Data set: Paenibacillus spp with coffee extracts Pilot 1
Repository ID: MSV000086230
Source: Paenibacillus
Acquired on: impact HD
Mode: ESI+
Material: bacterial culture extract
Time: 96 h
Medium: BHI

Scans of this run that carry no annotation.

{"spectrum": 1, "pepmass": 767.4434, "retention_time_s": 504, "data": [[102.0905, 67], [685.4384, 999], [686.4421, 533], [687.4437, 125], [753.2712, 38], [753.5225, 33], [764.2794, 49], [764.5273, 33]]}

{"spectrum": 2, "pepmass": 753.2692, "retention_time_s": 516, "data": [[88.0724, 25], [117.0555, 12], [380.2369, 15], [380.7365, 11], [409.2583, 26], [415.9326, 26], [435.2793, 12], [438.2790, 18], [447.2864, 13], [467.3075, 16], [473.9765, 12], [496.3269, 24], [525.3491, 13], [554.3694, 13], [583.3853, 20], [583.8989, 16], [612.4117, 17], [641.4316, 18], [670.4598, 21], [685.4372, 178], [686.4410, 99], [687.4465, 25], [699.4716, 16], [699.9792, 11], [728.5013, 13], [737.5073, 12], [738.5077, 12], [753.2690, 999]]}

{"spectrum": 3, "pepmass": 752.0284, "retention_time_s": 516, "data": [[88.0722, 175], [186.0975, 63], [380.2372, 95], [409.2608, 101], [415.9254, 55], [435.2800, 89], [438.2819, 104], [438.7828, 59], [447.2839, 53], [467.3027, 61], [474.3069, 58], [496.3200, 79], [513.0149, 57], [525.3428, 89], [554.3652, 77], [554.8727, 75], [583.3945, 59], [583.8992, 77], [612.4106, 67], [641.4299, 77], [641.9292, 53], [670.4561, 64], [670.9640, 60], [685.4374, 999], [686.4430, 507], [699.4781, 87], [738.5080, 62], [750.5067, 86]]}

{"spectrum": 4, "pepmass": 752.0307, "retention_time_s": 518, "data": [[88.0727, 168], [186.0959, 54], [186.9704, 54], [396.9157, 80], [409.2575, 109], [435.2769, 146], [454.9639, 60], [473.9779, 100], [474.3111, 64], [493.3166, 60], [496.3249, 105], [519.2570, 49], [525.3451, 77], [525.8540, 81], [526.3542, 59], [554.3724, 104], [570.7193, 60], [583.3925, 83], [612.9194, 69], [641.9218, 65], [685.4398, 999], [686.4407, 399], [687.4433, 85], [699.4821, 90], [738.5135, 48], [749.4977, 69], [749.7612, 69], [750.5137, 60]]}

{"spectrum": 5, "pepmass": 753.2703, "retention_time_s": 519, "data": [[88.0714, 23], [380.2349, 13], [409.2624, 25], [415.9299, 15], [435.2776, 16], [438.2827, 27], [447.2893, 15], [467.3067, 21], [467.8041, 13], [473.9781, 23], [493.3210, 22], [493.6548, 14], [496.3275, 19], [525.3463, 15], [525.8536, 15], [554.3713, 16], [583.3918, 16], [612.4129, 17], [612.9120, 21], [641.4282, 18], [641.9348, 18], [670.4582, 15], [685.4395, 138], [686.4395, 67], [687.4421, 18], [699.4764, 18], [737.4987, 13], [753.2693, 999]]}

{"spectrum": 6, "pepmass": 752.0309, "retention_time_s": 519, "data": [[88.0723, 143], [186.0996, 123], [380.2398, 99], [409.2610, 93], [409.7575, 79], [438.2797, 98], [438.7819, 75], [454.9605, 120], [473.9748, 74], [493.3275, 68], [496.3246, 114], [496.8285, 78], [525.3514, 150], [554.3762, 112], [554.8727, 95], [583.3896, 163], [583.8964, 74], [612.4155, 76], [612.9155, 75], [641.4329, 93], [670.4578, 104], [685.4389, 999], [686.4460, 401], [687.4506, 87], [699.4764, 91], [699.9868, 96], [750.0229, 71], [750.5035, 79]]}

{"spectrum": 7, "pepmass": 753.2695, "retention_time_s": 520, "data": [[88.0718, 23], [117.0570, 12], [380.2372, 12], [409.2615, 27], [409.7591, 13], [435.2782, 17], [438.2803, 20], [454.9610, 18], [467.3024, 19], [473.9729, 11], [474.3090, 12], [493.3230, 12], [493.6552, 10], [496.3261, 18], [525.3475, 18], [554.3705, 11], [554.8632, 12], [583.8966, 12], [612.4125, 12], [612.9174, 12], [641.4342, 19], [670.4568, 16], [685.4389, 141], [686.4398, 63], [687.4457, 16], [699.4717, 14], [737.5098, 13], [753.2690, 999]]}

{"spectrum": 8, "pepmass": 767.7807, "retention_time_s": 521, "data": [[102.0904, 56], [380.2332, 24], [409.2580, 30], [493.3202, 26], [525.3433, 33], [532.0258, 30], [583.3924, 39], [612.4119, 25], [641.9432, 26], [670.4594, 26], [685.4373, 781], [686.4402, 425], [687.4457, 100], [753.0200, 239], [753.2692, 429], [753.5215, 314], [753.7705, 236], [754.0237, 50], [754.2674, 27], [764.0297, 60], [764.2769, 231], [764.5248, 303], [764.7788, 171], [765.0270, 106], [765.2765, 70], [765.5182, 36], [765.7208, 25], [767.7784, 999]]}

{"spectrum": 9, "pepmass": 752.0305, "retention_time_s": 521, "data": [[88.0719, 130], [409.2581, 128], [415.9291, 115], [429.2743, 89], [438.2767, 186], [467.3062, 120], [467.8035, 104], [473.9798, 171], [493.3250, 75], [496.8260, 74], [512.6679, 84], [525.3420, 104], [525.8521, 82], [554.3669, 109], [554.8783, 141], [583.3942, 136], [612.4082, 101], [612.9131, 100], [641.4348, 76], [641.9334, 76], [670.4588, 115], [670.9529, 88], [685.4364, 999], [686.4385, 519], [687.4520, 97], [699.9818, 76], [729.0016, 79], [750.5056, 84]]}

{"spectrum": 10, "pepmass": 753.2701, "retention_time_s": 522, "data": [[88.0724, 28], [186.9698, 11], [377.2379, 13], [409.2599, 20], [415.9331, 13], [435.2782, 16], [438.2835, 14], [438.7886, 16], [454.9622, 13], [467.3051, 18], [473.9786, 12], [493.3194, 21], [496.3261, 16], [512.6652, 17], [525.3516, 13], [554.3713, 25], [583.3936, 18], [612.4084, 17], [641.4326, 11], [641.9354, 18], [670.4531, 21], [685.4362, 126], [686.4438, 64], [687.4491, 18], [699.4803, 11], [728.5054, 14], [737.5079, 17], [753.2693, 999]]}

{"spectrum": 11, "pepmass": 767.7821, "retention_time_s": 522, "data": [[102.0910, 84], [371.2334, 28], [409.2595, 59], [415.9308, 29], [467.3071, 46], [473.9747, 29], [496.3268, 35], [612.4188, 30], [641.4344, 46], [670.4651, 28], [685.4384, 796], [686.4419, 336], [687.4451, 73], [699.4679, 31], [753.0203, 278], [753.2682, 390], [753.5197, 326], [753.7692, 159], [754.0250, 85], [754.2798, 33], [764.0251, 70], [764.2794, 259], [764.5278, 251], [764.7816, 222], [765.0313, 104], [765.2848, 53], [765.5228, 36], [767.7806, 999]]}

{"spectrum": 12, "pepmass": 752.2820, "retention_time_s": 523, "data": [[88.0716, 139], [351.2133, 94], [380.2377, 82], [409.2586, 111], [415.9296, 70], [416.2629, 95], [435.2851, 116], [438.2825, 124], [467.3062, 139], [493.3244, 72], [496.3274, 105], [513.0056, 79], [525.3458, 109], [525.8513, 76], [554.3722, 79], [554.8714, 83], [583.3904, 98], [583.8920, 119], [612.4130, 98], [641.4348, 134], [670.4556, 111], [670.9569, 81], [685.4383, 999], [686.4409, 389], [687.4388, 123], [699.4863, 97], [699.9768, 100], [738.5150, 70]]}

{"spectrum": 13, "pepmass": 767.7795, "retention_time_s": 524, "data": [[102.0901, 39], [176.0394, 26], [380.2383, 39], [409.2527, 26], [438.2798, 41], [473.9757, 33], [493.3280, 28], [496.3258, 26], [612.4143, 41], [641.4346, 49], [685.4366, 697], [686.4409, 300], [687.4431, 61], [753.0175, 193], [753.2696, 462], [753.5203, 313], [753.7711, 193], [754.0215, 91], [754.2738, 33], [757.5269, 26], [764.0184, 76], [764.2736, 190], [764.5269, 324], [764.7736, 177], [765.0297, 123], [765.2804, 59], [765.5182, 73], [767.7788, 999]]}

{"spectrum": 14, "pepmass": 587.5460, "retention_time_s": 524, "data": [[104.9540, 37], [172.9529, 36], [175.0053, 20], [176.0384, 24], [184.8632, 30], [186.9694, 45], [283.2734, 19], [343.2156, 25], [437.1956, 21], [519.2568, 106], [520.2618, 68], [565.9139, 33], [585.5344, 217], [587.5466, 999]]}

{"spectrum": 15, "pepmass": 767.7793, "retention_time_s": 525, "data": [[102.0899, 65], [186.0988, 23], [438.2825, 30], [467.3004, 32], [473.9745, 24], [474.3128, 24], [493.3252, 30], [525.3439, 40], [554.3688, 31], [612.4131, 30], [685.4365, 623], [686.4391, 287], [687.4451, 69], [728.5005, 25], [753.0165, 264], [753.2679, 319], [753.5182, 331], [753.7699, 189], [754.0207, 58], [754.2687, 33], [764.0200, 65], [764.2745, 187], [764.5261, 276], [764.7769, 185], [765.0292, 105], [765.2769, 55], [765.5116, 34], [767.7781, 999]]}

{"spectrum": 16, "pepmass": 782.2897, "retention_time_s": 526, "data": [[116.1068, 103], [124.0542, 65], [176.0393, 66], [186.9702, 80], [268.9735, 70], [493.3213, 65], [525.3503, 77], [738.5140, 79], [739.0056, 67], [739.2583, 78], [753.2601, 204], [753.5219, 156], [753.7696, 127], [764.2750, 155], [764.5179, 130], [764.7718, 137], [765.0289, 71], [767.5228, 406], [767.7780, 682], [768.0318, 578], [768.2805, 269], [778.5419, 416], [778.7838, 851], [779.0393, 999], [779.2886, 426], [779.5460, 195], [779.7905, 142], [782.2898, 836]]}

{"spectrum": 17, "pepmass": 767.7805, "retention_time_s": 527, "data": [[102.0891, 74], [380.2372, 26], [409.2570, 36], [435.2825, 25], [467.2987, 49], [473.9737, 26], [496.3210, 26], [525.3477, 30], [532.3531, 26], [612.4116, 27], [670.4543, 38], [685.4397, 713], [686.4410, 279], [687.4423, 70], [753.0163, 161], [753.2703, 372], [753.5189, 348], [753.7701, 237], [754.0202, 100], [754.2755, 32], [764.0221, 93], [764.2740, 232], [764.5271, 255], [764.7767, 160], [765.0219, 82], [765.2818, 40], [765.5117, 25], [767.7797, 999]]}

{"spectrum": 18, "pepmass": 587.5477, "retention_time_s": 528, "data": [[64.9327, 23], [104.9547, 50], [156.9679, 20], [186.9744, 23], [209.9210, 21], [223.0727, 21], [318.9065, 27], [343.2064, 23], [519.2584, 103], [520.2617, 61], [529.8970, 21], [585.5284, 200], [587.5480, 999]]}

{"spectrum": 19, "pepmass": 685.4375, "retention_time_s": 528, "data": [[685.4373, 999]]}

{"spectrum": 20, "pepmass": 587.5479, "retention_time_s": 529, "data": [[104.9550, 46], [186.9712, 27], [196.9683, 29], [197.0531, 20], [254.9633, 23], [519.2584, 134], [520.2565, 44], [585.3056, 25], [585.5316, 222], [587.5463, 999]]}

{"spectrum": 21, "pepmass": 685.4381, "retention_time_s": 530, "data": [[685.4374, 999]]}

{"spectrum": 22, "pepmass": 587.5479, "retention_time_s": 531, "data": [[104.9562, 60], [186.9693, 21], [519.2557, 143], [520.2605, 46], [585.5306, 165], [587.5467, 999]]}

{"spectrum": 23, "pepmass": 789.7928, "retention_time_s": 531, "data": [[124.0549, 64], [186.9717, 119], [268.9781, 77], [454.9600, 81], [513.0068, 59], [523.0075, 76], [525.3469, 67], [562.0443, 68], [641.9371, 84], [738.5093, 76], [739.0990, 61], [753.0150, 618], [753.2721, 659], [753.5203, 617], [753.7651, 480], [754.0244, 224], [754.2637, 66], [767.5303, 304], [767.7783, 374], [768.0325, 490], [768.2806, 351], [768.5350, 143], [768.7775, 90], [773.7776, 63], [785.9319, 84], [786.5383, 70], [787.0575, 71], [789.7953, 999]]}

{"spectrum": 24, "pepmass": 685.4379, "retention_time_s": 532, "data": [[685.4376, 999]]}

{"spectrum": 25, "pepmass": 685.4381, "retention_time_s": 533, "data": [[685.4380, 999]]}

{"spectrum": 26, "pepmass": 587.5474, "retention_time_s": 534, "data": [[104.9547, 36], [166.9798, 26], [175.0101, 20], [186.9675, 19], [318.9117, 19], [355.9168, 23], [519.2572, 162], [520.2573, 41], [547.8885, 18], [561.9217, 17], [584.5229, 19], [585.4475, 24], [585.5295, 123], [587.5480, 999]]}

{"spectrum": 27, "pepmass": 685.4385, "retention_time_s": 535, "data": [[685.4380, 999]]}

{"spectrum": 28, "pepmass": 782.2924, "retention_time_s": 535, "data": [[104.9546, 110], [186.9708, 62], [642.4404, 60], [738.7549, 101], [753.0148, 157], [753.2736, 98], [753.5321, 74], [753.7658, 88], [754.0164, 61], [764.0256, 84], [764.2807, 174], [764.5281, 178], [764.7777, 133], [767.5325, 172], [767.7828, 415], [768.0313, 224], [768.2873, 254], [768.5430, 116], [778.5388, 295], [778.7844, 609], [778.8737, 106], [779.0364, 999], [779.2851, 398], [779.5400, 204], [779.7982, 103], [779.9247, 58], [780.0358, 56], [782.2906, 961]]}

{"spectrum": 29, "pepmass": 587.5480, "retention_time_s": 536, "data": [[90.9362, 16], [104.9557, 44], [166.9778, 16], [186.9721, 40], [196.9688, 28], [361.9432, 18], [519.2567, 130], [520.2531, 64], [585.4279, 23], [585.5338, 104], [587.5477, 999]]}

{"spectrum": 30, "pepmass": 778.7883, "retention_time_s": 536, "data": [[116.1079, 156], [117.0547, 63], [176.0395, 72], [380.2320, 89], [460.3015, 68], [496.8280, 72], [512.6777, 87], [525.3483, 107], [554.3749, 111], [641.4335, 97], [699.4704, 66], [699.9805, 99], [737.5026, 71], [738.7476, 81], [739.0110, 69], [749.4996, 82], [753.2744, 105], [754.0254, 123], [754.3186, 66], [758.5231, 71], [764.0361, 79], [764.2710, 122], [764.5184, 245], [764.7842, 93], [767.5258, 77], [775.2996, 124], [775.5553, 64], [778.7889, 999]]}
